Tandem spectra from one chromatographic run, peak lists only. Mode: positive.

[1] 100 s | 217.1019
(135.9375, 76),(139.1118, 67),(213.7525, 9),(215.1004, 100)

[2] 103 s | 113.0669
(87.2653, 89),(96.0802, 98),(97.9543, 100)

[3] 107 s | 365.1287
(239.2282, 58),(255.0967, 76),(274.0750, 78),(300.7444, 9),(305.1996, 85),(329.9232, 100),(363.2126, 58)

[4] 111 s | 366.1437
(92.0633, 44),(197.0195, 23),(298.1786, 34),(341.1814, 54),(342.2336, 25),(361.9545, 39),(366.1425, 100)

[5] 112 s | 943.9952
(335.0511, 55),(394.3617, 59),(488.5790, 11),(543.0410, 11),(560.5378, 34),(667.7752, 100),(791.5946, 77),(855.4327, 80),(860.1719, 59),(935.2095, 57)

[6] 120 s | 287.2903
(145.1166, 22),(153.1292, 18),(164.0558, 28),(173.1521, 21),(195.1019, 33),(202.0800, 23),(207.0417, 23),(219.8580, 13),(219.9406, 6),(228.0967, 27),(270.2987, 13),(278.0232, 28),(285.2766, 100),(285.3487, 16)

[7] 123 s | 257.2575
(109.1027, 76),(121.1034, 93),(133.0820, 75),(137.1351, 45),(147.1183, 100),(167.9691, 95),(175.9631, 93),(184.1158, 56),(201.1897, 51),(214.1787, 75),(218.2628, 9)

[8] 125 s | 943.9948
(185.1056, 21),(341.6628, 24),(431.8603, 17),(454.8577, 16),(537.5331, 3),(659.1059, 26),(885.0761, 25),(898.2045, 15),(943.9947, 100)

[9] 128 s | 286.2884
(121.0683, 84),(131.1078, 100),(133.0865, 80),(149.1311, 92),(163.0045, 92),(165.9143, 47),(201.1811, 86),(207.1045, 78),(241.1403, 16),(263.0022, 73),(265.1822, 80),(267.8564, 16)

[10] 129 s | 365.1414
(179.0015, 29),(191.0364, 23),(207.0614, 36),(209.1113, 27),(214.1318, 3),(221.7979, 29),(267.0229, 3),(299.9264, 25),(301.0891, 28),(365.1366, 100)

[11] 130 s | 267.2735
(97.0973, 75),(125.0958, 85),(128.1529, 100),(201.1389, 96),(219.9376, 60),(220.9571, 42),(251.2204, 27),(265.0722, 67),(265.1305, 25),(265.1791, 81)

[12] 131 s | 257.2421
(114.8947, 41),(123.1203, 35),(177.1427, 24),(188.2083, 23),(211.0561, 24),(215.2141, 27),(217.0663, 36),(231.9243, 17),(233.0380, 33),(234.9469, 28),(240.1588, 25),(255.1253, 26),(257.2459, 100)

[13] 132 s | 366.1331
(228.0757, 100),(285.2748, 100),(288.1833, 65),(303.1792, 93)

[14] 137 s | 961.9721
(360.8950, 24),(441.3762, 33),(531.9830, 6),(533.0394, 29),(549.8411, 21),(588.9844, 36),(690.6447, 6),(779.5012, 57),(887.9987, 28),(921.2451, 28),(947.0370, 12),(959.9186, 35),(959.9618, 100)

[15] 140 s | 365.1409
(135.0038, 6),(165.0618, 10),(211.0705, 13),(214.0127, 2),(215.0330, 12),(258.8711, 14),(290.0750, 15),(300.0337, 11),(319.1062, 5),(332.8687, 9),(360.2409, 9),(365.1367, 100)

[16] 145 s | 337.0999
(133.9790, 14),(139.0342, 14),(155.0762, 12),(163.0733, 14),(166.0683, 17),(191.1852, 13),(196.0762, 18),(219.1679, 11),(223.0538, 14),(223.0954, 13),(223.1252, 12),(225.1002, 11),(238.0351, 14),(244.9882, 16),(267.0233, 11),(272.7256, 17),(284.0926, 15),(291.0555, 12),(304.1572, 16),(308.8927, 14),(313.2033, 11),(314.1515, 13),(316.2363, 13),(320.1060, 12),(323.3297, 16),(335.1870, 11),(335.2255, 13),(337.1028, 100)

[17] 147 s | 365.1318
(110.0778, 16),(135.0640, 14),(149.0608, 14),(181.0768, 11),(185.0109, 12),(196.2156, 5),(196.8825, 9),(232.8192, 2),(233.0471, 13),(237.1761, 7),(242.9675, 13),(244.0981, 12),(250.8264, 8),(253.9821, 10),(254.8774, 9),(274.0650, 9),(275.7811, 7),(277.3268, 9),(296.7881, 4),(309.0083, 9),(312.1440, 6),(340.0168, 12),(345.9735, 6),(347.1221, 11),(363.2126, 2),(365.1321, 100)

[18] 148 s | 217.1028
(97.8520, 6),(148.9539, 6),(167.8815, 5),(181.0849, 28),(193.0060, 41),(215.0769, 30),(215.1353, 36),(217.1037, 100)

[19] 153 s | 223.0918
(97.9640, 78),(119.0901, 88),(134.0917, 84),(135.1517, 20),(141.9586, 94),(142.9713, 44),(150.0463, 40),(151.0745, 42),(159.9694, 80),(171.1332, 100),(176.1688, 66),(179.0627, 94),(181.0471, 72),(203.0599, 42),(207.0929, 84),(211.0644, 100),(223.0929, 60)

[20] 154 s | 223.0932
(97.9917, 20),(98.0193, 3),(107.0501, 19),(113.9599, 19),(132.0278, 33),(141.9737, 23),(145.1046, 34),(151.0379, 23),(174.8506, 23),(179.9536, 28),(198.1383, 34),(201.0108, 21),(207.0989, 36),(207.1418, 24),(211.0762, 41),(221.0814, 25),(223.0955, 100)

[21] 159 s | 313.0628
(105.0334, 29),(142.9477, 51),(149.0653, 100),(149.1483, 56),(202.8451, 31),(213.0849, 46),(235.0048, 34),(239.8719, 32),(241.1250, 37),(242.9923, 33),(245.0692, 46),(273.9496, 47),(295.1068, 27),(297.1619, 35),(311.0373, 40),(311.2676, 47),(311.3357, 43)

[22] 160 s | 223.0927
(116.0497, 44),(139.1118, 38),(141.9597, 39),(157.0780, 13),(160.8900, 53),(182.9621, 40),(200.9699, 48),(221.0818, 51),(223.0959, 100)

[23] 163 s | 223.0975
(141.9596, 98),(180.9404, 77),(182.9539, 25),(186.9926, 90),(189.1325, 90),(221.1172, 100)

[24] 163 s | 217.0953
(127.8446, 51),(135.0849, 100),(153.0210, 58),(165.0901, 77),(197.0145, 36),(210.0858, 68),(213.7568, 9)

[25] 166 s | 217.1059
(90.0029, 12),(97.9899, 100),(133.9284, 58),(177.0103, 56),(177.9490, 23),(215.0391, 72)

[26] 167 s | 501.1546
(168.9922, 100),(255.0935, 80),(261.1022, 58),(274.1079, 68),(279.2126, 67),(281.1349, 78),(291.0726, 45),(295.9931, 50),(299.1518, 47),(303.7929, 58),(351.1907, 80),(354.0836, 98),(365.1382, 45),(380.0167, 65),(411.9363, 62),(413.1936, 80),(413.4728, 62),(421.7395, 8),(423.0792, 77),(440.4899, 95),(458.8782, 60),(483.3053, 73),(494.6779, 28),(495.1295, 63),(499.1440, 48)

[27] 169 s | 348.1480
(78.0846, 41),(98.9735, 45),(125.0617, 48),(153.0572, 100),(185.0813, 60),(195.0744, 34),(207.0591, 62),(223.1194, 35),(225.1247, 11),(234.0327, 37),(257.0971, 26),(283.1779, 43),(299.1107, 41)

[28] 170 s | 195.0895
(154.9475, 24),(193.1056, 68),(195.0910, 100)

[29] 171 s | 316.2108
(94.0447, 26),(103.0904, 31),(105.0375, 32),(128.1057, 34),(149.0631, 45),(150.0662, 26),(155.0366, 30),(161.0616, 33),(189.1187, 35),(205.0562, 11),(207.0590, 47),(209.0744, 32),(233.0533, 25),(251.0882, 31),(254.9061, 12),(257.2407, 25),(264.1724, 22),(265.1308, 33),(282.1104, 20),(288.1260, 22),(298.1511, 26),(316.2114, 100)

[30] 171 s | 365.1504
(151.0112, 67),(167.1320, 31),(181.0662, 69),(189.1680, 10),(207.0590, 63),(317.1079, 73),(335.8205, 86),(342.1600, 82),(363.2469, 100),(363.2734, 37)

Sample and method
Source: Homo sapiens
MS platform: maXis
Material: skin swab
Method: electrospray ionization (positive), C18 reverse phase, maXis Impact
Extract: ethanol-water (1:1)
Clinical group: healthy
Dataset: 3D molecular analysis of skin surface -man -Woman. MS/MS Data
